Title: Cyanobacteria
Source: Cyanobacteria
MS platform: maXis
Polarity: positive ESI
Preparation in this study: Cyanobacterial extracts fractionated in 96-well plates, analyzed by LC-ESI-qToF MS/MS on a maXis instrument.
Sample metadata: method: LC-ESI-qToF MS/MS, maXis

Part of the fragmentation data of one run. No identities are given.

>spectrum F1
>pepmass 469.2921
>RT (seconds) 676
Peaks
  (116.0501 332)
  (172.1139 596)
  (265.9593 999)
  (286.0444 245)
  (399.2213 284)
  (428.2773 284)
  (441.3016 430)
  (466.2597 348)
  (467.3238 233)
  (467.5375 371)

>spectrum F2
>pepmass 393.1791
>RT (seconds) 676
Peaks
  (133.0904 789)
  (134.0946 771)
  (148.1149 964)
  (175.0821 877)
  (179.0771 877)
  (271.9367 842)
  (320.2917 824)
  (321.2182 981)
  (331.1857 806)
  (355.2991 999)

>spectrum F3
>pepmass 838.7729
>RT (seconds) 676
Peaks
  (174.0254 108)
  (226.9502 999)
  (294.9418 114)
  (362.9219 344)
  (430.9088 209)
  (431.9206 118)
  (493.2303 104)
  (702.8660 251)
  (772.4872 102)
  (818.6283 120)

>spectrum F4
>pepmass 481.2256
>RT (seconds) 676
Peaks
  (151.1472 262)
  (158.0685 241)
  (254.3057 256)
  (277.1782 283)
  (411.2278 251)
  (435.3717 246)
  (441.2974 999)
  (442.3028 366)
  (460.3323 251)
  (479.2350 330)

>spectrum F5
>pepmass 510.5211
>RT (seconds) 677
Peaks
  (441.2984 767)
  (442.2975 331)
  (469.3315 999)
  (470.3247 252)
  (471.1065 300)
  (471.3345 297)
  (507.3162 300)
  (507.8066 300)
  (508.3302 329)
  (508.5457 377)

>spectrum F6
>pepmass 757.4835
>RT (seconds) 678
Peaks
  (158.9641 910)
  (197.9753 840)
  (203.1114 554)
  (226.9542 999)
  (283.2437 554)
  (498.8991 593)
  (625.8677 682)
  (683.4660 524)
  (755.4496 900)
  (755.6935 662)

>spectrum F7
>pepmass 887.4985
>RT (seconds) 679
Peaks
  (226.9524 946)
  (441.2976 601)
  (469.3293 468)
  (531.2383 315)
  (559.2307 489)
  (591.2573 999)
  (592.2604 454)
  (609.2656 990)
  (610.2689 433)
  (883.5681 315)

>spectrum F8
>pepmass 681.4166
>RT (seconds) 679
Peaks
  (226.9510 999)
  (234.1586 568)
  (275.1607 752)
  (276.1727 517)
  (289.1789 522)
  (316.1908 517)
  (360.2225 746)
  (361.2322 459)
  (362.9303 545)
  (678.4950 448)

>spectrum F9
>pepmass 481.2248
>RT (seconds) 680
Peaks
  (141.1268 150)
  (173.0794 139)
  (215.0541 159)
  (226.9517 134)
  (243.9471 139)
  (270.9765 134)
  (284.2853 128)
  (361.1587 173)
  (441.2960 999)
  (442.3013 303)

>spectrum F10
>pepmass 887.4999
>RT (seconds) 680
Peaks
  (226.9504 744)
  (441.2911 311)
  (455.3108 513)
  (469.3278 486)
  (549.2533 496)
  (559.2314 440)
  (591.2590 999)
  (592.2531 294)
  (609.2642 731)
  (610.2703 642)

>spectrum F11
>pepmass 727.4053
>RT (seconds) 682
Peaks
  (226.9504 651)
  (228.9644 674)
  (252.8810 616)
  (301.2187 604)
  (375.2096 627)
  (389.1811 627)
  (551.3906 709)
  (685.4389 999)
  (687.4828 813)
  (725.4902 743)

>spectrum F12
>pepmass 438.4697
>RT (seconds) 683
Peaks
  (141.0136 617)
  (217.1075 654)
  (232.9891 592)
  (236.9843 666)
  (270.3125 567)
  (337.1291 641)
  (371.1574 999)
  (372.1688 654)
  (406.7106 617)
  (435.3415 888)

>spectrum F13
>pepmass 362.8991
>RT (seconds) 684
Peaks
  (158.9642 643)
  (226.9512 999)
  (227.9588 102)
  (228.9622 91)
  (294.9478 90)
  (360.2204 115)
  (360.3677 124)
  (361.1505 144)
  (361.2341 151)
  (361.2646 139)

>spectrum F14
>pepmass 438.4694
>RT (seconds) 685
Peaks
  (158.9610 548)
  (216.9233 548)
  (232.9836 682)
  (242.1087 536)
  (315.1159 743)
  (370.2990 634)
  (371.1679 999)
  (397.3373 536)
  (435.3240 536)
  (436.2391 585)

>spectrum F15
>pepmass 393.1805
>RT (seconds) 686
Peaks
  (134.1012 514)
  (197.2064 466)
  (225.8059 400)
  (258.9536 447)
  (322.9727 419)
  (326.2633 428)
  (329.2454 457)
  (335.2509 381)
  (391.1956 999)
  (391.2284 409)

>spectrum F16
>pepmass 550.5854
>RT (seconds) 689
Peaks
  (135.0025 335)
  (156.0727 317)
  (199.0963 378)
  (215.0367 353)
  (298.3474 627)
  (481.2557 999)
  (483.3341 445)
  (492.5509 378)
  (504.5269 360)
  (547.5842 329)

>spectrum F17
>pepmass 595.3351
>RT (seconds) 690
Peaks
  (157.0945 570)
  (226.9486 700)
  (232.1329 570)
  (249.1888 570)
  (362.9185 580)
  (488.8173 690)
  (525.2851 680)
  (548.2593 610)
  (593.3597 999)
  (593.4190 999)

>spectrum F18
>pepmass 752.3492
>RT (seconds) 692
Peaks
  (226.9482 362)
  (270.9831 138)
  (446.9008 109)
  (693.3518 142)
  (694.3467 153)
  (709.3768 999)
  (710.3845 453)
  (711.3768 763)
  (712.3781 372)
  (713.3751 153)

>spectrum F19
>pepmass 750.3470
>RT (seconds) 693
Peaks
  (226.9509 69)
  (405.1947 46)
  (693.3602 53)
  (694.3596 58)
  (709.3791 999)
  (710.3827 521)
  (711.3795 387)
  (712.3837 255)
  (713.3856 82)
  (748.5469 50)

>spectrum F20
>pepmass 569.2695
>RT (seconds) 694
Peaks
  (158.9612 262)
  (226.9509 999)
  (282.3212 262)
  (294.9507 190)
  (300.9829 200)
  (362.9252 845)
  (430.9148 410)
  (503.4089 265)
  (532.8661 265)
  (566.6204 311)

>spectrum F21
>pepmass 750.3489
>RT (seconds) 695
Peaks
  (226.9512 78)
  (653.3206 38)
  (683.4357 42)
  (693.3406 43)
  (696.3555 33)
  (709.3766 999)
  (710.3799 464)
  (711.3777 602)
  (712.3792 166)
  (713.3781 61)

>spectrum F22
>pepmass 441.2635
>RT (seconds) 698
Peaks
  (180.1199 380)
  (208.9812 289)
  (249.0657 296)
  (315.0866 310)
  (371.0547 626)
  (374.1270 345)
  (403.2134 366)
  (438.1204 760)
  (438.3730 626)
  (439.3811 999)

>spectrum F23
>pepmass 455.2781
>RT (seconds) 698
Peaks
  (186.9851 121)
  (241.2141 77)
  (256.2271 67)
  (371.0642 69)
  (413.1459 99)
  (426.4222 86)
  (452.1862 69)
  (452.3902 999)
  (453.2029 548)
  (453.3942 489)

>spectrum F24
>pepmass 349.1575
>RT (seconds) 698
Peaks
  (267.1288 518)
  (272.9112 530)
  (307.0103 445)
  (346.0628 433)
  (347.0357 409)
  (347.0738 746)
  (347.1153 554)
  (347.1529 999)

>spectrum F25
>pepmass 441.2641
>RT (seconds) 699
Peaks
  (181.9954 289)
  (224.8417 276)
  (283.0125 321)
  (306.7242 346)
  (316.9375 302)
  (370.9459 314)
  (371.9539 509)
  (438.2522 654)
  (439.0514 754)
  (439.2603 999)

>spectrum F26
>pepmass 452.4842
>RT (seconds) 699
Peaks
  (141.0470 435)
  (186.9287 495)
  (214.8392 435)
  (242.1400 505)
  (300.7948 999)
  (301.0007 445)
  (314.9754 475)
  (381.0695 515)
  (411.1086 594)
  (450.9642 722)

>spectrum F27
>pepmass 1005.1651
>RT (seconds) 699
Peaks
  (158.8718 101)
  (226.8215 191)
  (430.6736 156)
  (469.7387 94)
  (494.2844 110)
  (566.5618 177)
  (635.5095 106)
  (787.4318 104)
  (939.3406 97)
  (1002.6734 999)

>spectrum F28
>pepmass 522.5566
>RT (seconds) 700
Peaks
  (184.8670 621)
  (254.1376 999)
  (298.1772 902)
  (366.9268 621)
  (441.0475 719)
  (455.0593 634)
  (457.0570 902)
  (490.0417 768)
  (519.2677 950)
  (521.0053 768)

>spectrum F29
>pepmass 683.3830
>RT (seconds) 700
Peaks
  (226.8226 999)
  (234.9959 591)
  (249.0028 876)
  (275.0075 918)
  (276.0099 462)
  (289.0143 564)
  (343.0320 530)
  (362.7154 584)
  (680.0680 469)
  (681.2152 448)

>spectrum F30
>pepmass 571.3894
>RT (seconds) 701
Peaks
  (158.8728 134)
  (292.9685 999)
  (293.9706 318)
  (300.7976 165)
  (363.7288 120)
  (482.5274 106)
  (483.9046 101)
  (531.1508 101)
  (568.9896 709)
  (569.0941 139)
